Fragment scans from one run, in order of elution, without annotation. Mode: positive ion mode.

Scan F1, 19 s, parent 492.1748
strong (>30%): 150.0580 133.0313
medium (5-30%): 104.0525 365.1057 151.0605 152.0544
weak (<5%): 203.0523 102.0550 134.0344

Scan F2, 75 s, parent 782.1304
strong (>30%): 144.0808
medium (5-30%): 161.1060 622.0288 145.0828
weak (<5%): 623.0309 162.1105

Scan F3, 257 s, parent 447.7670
strong (>30%): 445.2047
medium (5-30%): 333.0800 446.2057 335.0928 334.0809
weak (<5%): 133.0848 177.1134 89.0603

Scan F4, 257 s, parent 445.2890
strong (>30%): 333.0790
medium (5-30%): 313.1625 334.0821 133.0863 89.0583 102.0665 177.1126 275.0742
weak (<5%): 335.0901 201.0378

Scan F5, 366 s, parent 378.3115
strong (>30%): 305.2959 378.3131 332.3075
medium (5-30%): 334.3231 306.2990 333.3098 95.0599 317.2952
weak (<5%): 335.3176 122.0820

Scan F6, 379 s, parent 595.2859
strong (>30%): 335.2581
medium (5-30%): 336.2621 155.0098 261.2222 335.0710 337.2445 261.0329 135.1158 133.0985 123.1159

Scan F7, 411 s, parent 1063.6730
strong (>30%): 520.3398 544.3400 184.0727 542.3217
medium (5-30%): 521.3430 545.3432 1063.6736 104.1069 483.2474 543.3251

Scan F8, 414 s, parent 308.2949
strong (>30%): 308.2962
medium (5-30%): 193.1223 184.0712 240.1000 98.0588
weak (<5%): 194.1289

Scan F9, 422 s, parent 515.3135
strong (>30%): 459.2485
medium (5-30%): 104.1070 313.2732 146.9814 460.2514
weak (<5%): 478.3271 86.0973 184.0723

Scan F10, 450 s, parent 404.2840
strong (>30%): 342.2766 340.2864 225.0479 184.0736
medium (5-30%): 343.2817 320.2961 391.2563 294.2750 321.2932 299.0600

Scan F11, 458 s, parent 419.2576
strong (>30%): 155.0111 98.9834 109.0998 184.0747 293.1399 121.1000

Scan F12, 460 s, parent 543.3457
strong (>30%): 487.2798
medium (5-30%): 104.1072 341.3047 488.2838 146.9810
weak (<5%): 506.3601 543.3442 342.3072 133.0844

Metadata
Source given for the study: food metagenome
Instrument: maXis
Run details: material: Other_meats_based_zoo; setting: solid material, frozen; extract: ethanol-water (19:1); food category: food_source_complex; method: C18 reverse phase UHPLC, ESI positive, Bruker maXis impact HD
Title: GFOP - Food - Beverage - Data set 1
